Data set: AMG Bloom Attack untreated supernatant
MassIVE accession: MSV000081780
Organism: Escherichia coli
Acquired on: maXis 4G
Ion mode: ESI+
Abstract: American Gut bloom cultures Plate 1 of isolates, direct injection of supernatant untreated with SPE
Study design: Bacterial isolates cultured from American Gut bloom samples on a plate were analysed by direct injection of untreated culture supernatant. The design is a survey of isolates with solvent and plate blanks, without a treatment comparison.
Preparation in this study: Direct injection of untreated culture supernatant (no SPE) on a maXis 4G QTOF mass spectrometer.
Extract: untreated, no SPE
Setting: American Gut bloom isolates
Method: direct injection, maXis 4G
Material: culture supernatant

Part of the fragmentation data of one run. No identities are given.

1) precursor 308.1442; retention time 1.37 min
m/z | norm. int.
84.0435 | 40
84.0795 | 89
86.0956 | 44
104.0529 | 44
110.0699 | 31
129.1020 | 100
150.0596 | 40
240.1315 | 33
275.1394 | 38
284.1434 | 53

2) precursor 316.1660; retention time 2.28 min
m/z | norm. int.
104.0527 | 18
112.0869 | 12
183.1248 | 10
188.0943 | 24
200.1507 | 15
213.0867 | 10
229.1559 | 38
255.1108 | 8
272.1361 | 100
273.1392 | 12

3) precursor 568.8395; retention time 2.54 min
m/z | norm. int.
86.0964 | 5
115.0874 | 4
129.1027 | 7
198.1250 | 7
213.0879 | 8
226.1197 | 20
230.1149 | 100
231.1179 | 11
339.2038 | 7
468.2487 | 5

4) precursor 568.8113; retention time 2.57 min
m/z | norm. int.
86.0924 | 8
129.0963 | 8
133.0548 | 4
198.1161 | 5
213.0767 | 8
226.1087 | 18
230.1033 | 100
231.1062 | 10
339.1871 | 7
468.2218 | 6

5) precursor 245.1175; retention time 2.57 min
m/z | norm. int.
98.0553 | 4
103.0481 | 3
120.0750 | 41
121.0764 | 4
153.0585 | 5
154.0670 | 38
172.1033 | 5
217.1003 | 2
217.1252 | 16
245.1175 | 100

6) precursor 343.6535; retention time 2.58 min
m/z | norm. int.
112.0703 | 9
120.0631 | 10
142.0772 | 35
156.0726 | 18
169.0836 | 16
186.1087 | 11
197.0744 | 9
214.0997 | 33
229.1221 | 100
230.1256 | 16

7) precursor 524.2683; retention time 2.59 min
m/z | norm. int.
116.0537 | 30
169.1095 | 69
185.1382 | 23
197.1002 | 100
213.1295 | 20
310.1677 | 41
312.1470 | 99
313.1493 | 16
381.2299 | 12
409.2217 | 28

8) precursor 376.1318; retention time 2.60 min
m/z | norm. int.
86.0751 | 6
120.0511 | 32
121.0544 | 5
183.1027 | 3
217.0805 | 20
229.0988 | 100
230.1023 | 10
244.0706 | 3
245.0688 | 18
376.1312 | 33

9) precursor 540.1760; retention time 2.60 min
m/z | norm. int.
86.0757 | 20
141.0684 | 9
155.0803 | 12
183.0684 | 8
183.1055 | 12
200.0911 | 64
211.0934 | 8
215.0867 | 100
216.0895 | 13
228.0795 | 17

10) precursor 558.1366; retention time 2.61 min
m/z | norm. int.
171.0907 | 3
199.0759 | 3
263.0491 | 24
264.0518 | 4
296.0967 | 2
360.0683 | 100
361.0711 | 22
362.0733 | 2

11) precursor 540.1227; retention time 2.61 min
m/z | norm. int.
86.0666 | 17
141.0541 | 7
155.0650 | 8
183.0865 | 12
200.0705 | 67
211.0711 | 8
215.0655 | 100
216.0673 | 14
228.0567 | 18
308.0903 | 9

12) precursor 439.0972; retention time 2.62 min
m/z | norm. int.
86.0581 | 30
116.0192 | 19
183.0685 | 43
211.0511 | 100
212.0540 | 11
229.0536 | 33
324.0855 | 56
325.0880 | 10
326.0631 | 33
439.0968 | 69

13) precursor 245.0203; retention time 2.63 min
m/z | norm. int.
98.0155 | 9
120.0276 | 48
121.0316 | 5
125.0159 | 2
152.9972 | 4
154.0051 | 29
172.0339 | 5
217.0376 | 8
218.0385 | 2
245.0205 | 100

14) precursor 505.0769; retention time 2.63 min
m/z | norm. int.
86.0575 | 8
136.0155 | 21
212.9919 | 3
226.0200 | 5
229.0537 | 100
230.0121 | 23
230.0570 | 10
231.0135 | 4
249.0493 | 12
277.0302 | 3

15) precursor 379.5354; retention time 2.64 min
m/z | norm. int.
102.0078 | 48
118.0319 | 100
120.0254 | 38
143.0530 | 54
171.0347 | 43
217.0340 | 83
226.9999 | 59
245.0169 | 81
268.0428 | 57
344.0254 | 72

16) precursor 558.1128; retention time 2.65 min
m/z | norm. int.
171.0830 | 4
199.0679 | 4
263.0376 | 30
264.0411 | 4
296.0826 | 2
360.0530 | 100
361.0558 | 22

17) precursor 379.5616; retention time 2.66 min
m/z | norm. int.
102.0154 | 54
118.0406 | 100
120.0341 | 37
143.0628 | 62
171.0458 | 50
217.0504 | 75
227.0154 | 68
245.0346 | 80
268.0626 | 54
344.0490 | 79

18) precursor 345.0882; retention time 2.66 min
m/z | norm. int.
86.0628 | 31
110.0286 | 100
116.0259 | 38
138.0130 | 7
165.9966 | 9
178.0647 | 32
223.0701 | 43
229.0670 | 50
251.0538 | 75
252.0562 | 13

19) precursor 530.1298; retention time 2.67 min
m/z | norm. int.
120.0428 | 7
127.0463 | 30
155.0325 | 26
229.0828 | 100
230.0855 | 12
284.0479 | 3
302.0547 | 10
376.1050 | 7
399.0767 | 4
530.1301 | 17

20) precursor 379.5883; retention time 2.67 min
m/z | norm. int.
102.0224 | 46
118.0490 | 100
143.0724 | 55
171.0595 | 41
217.0654 | 72
227.0301 | 54
229.0468 | 32
245.0511 | 81
268.0811 | 59
344.0738 | 68

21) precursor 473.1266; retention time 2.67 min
m/z | norm. int.
120.0424 | 5
217.0660 | 16
229.0827 | 100
230.0855 | 11
245.0514 | 12
376.1057 | 6
473.1257 | 7

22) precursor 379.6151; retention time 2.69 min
m/z | norm. int.
102.0308 | 50
118.0565 | 93
120.0511 | 44
143.0835 | 69
171.0722 | 49
217.0813 | 100
227.0475 | 66
245.0692 | 85
268.1000 | 57
344.0980 | 86

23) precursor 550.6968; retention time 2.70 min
m/z | norm. int.
136.0521 | 30
155.0549 | 21
183.1180 | 10
217.0950 | 14
230.0739 | 100
231.0766 | 11
235.1043 | 16
263.0942 | 9
337.1654 | 13
365.1546 | 17

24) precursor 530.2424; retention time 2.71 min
m/z | norm. int.
120.0680 | 7
127.0732 | 24
155.0655 | 23
229.1314 | 100
230.1343 | 11
274.1270 | 3
302.1197 | 11
376.1850 | 7
399.1621 | 4
530.2422 | 15

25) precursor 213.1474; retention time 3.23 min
m/z | norm. int.
81.0703 | 2
86.0836 | 2
87.1005 | 2
114.0705 | 3
139.1301 | 3
141.1039 | 3
155.1585 | 3
177.1161 | 2
195.0606 | 3
213.1461 | 100

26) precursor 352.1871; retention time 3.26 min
m/z | norm. int.
116.0713 | 7
123.0556 | 12
170.0543 | 5
179.1195 | 91
180.1217 | 11
194.1183 | 6
221.1288 | 5
235.1081 | 100
236.1093 | 5
352.1841 | 51

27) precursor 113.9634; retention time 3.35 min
m/z | norm. int.
90.9472 | 57
113.9611 | 100

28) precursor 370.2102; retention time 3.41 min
m/z | norm. int.
86.0964 | 13
160.0503 | 21
178.0610 | 86
183.1526 | 12
188.0448 | 18
206.0546 | 77
229.1546 | 80
273.1331 | 100
274.1345 | 14
301.1278 | 42

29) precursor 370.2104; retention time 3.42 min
m/z | norm. int.
86.0974 | 13
160.0515 | 14
178.0612 | 54
183.1466 | 11
206.0565 | 52
229.1540 | 75
273.1351 | 100
274.1390 | 18
301.1292 | 86
302.1362 | 17

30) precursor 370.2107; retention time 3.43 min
m/z | norm. int.
86.0945 | 11
160.0496 | 10
178.0601 | 53
183.1498 | 29
206.0581 | 24
207.0583 | 8
229.1555 | 89
273.1354 | 100
274.1363 | 14
301.1293 | 74
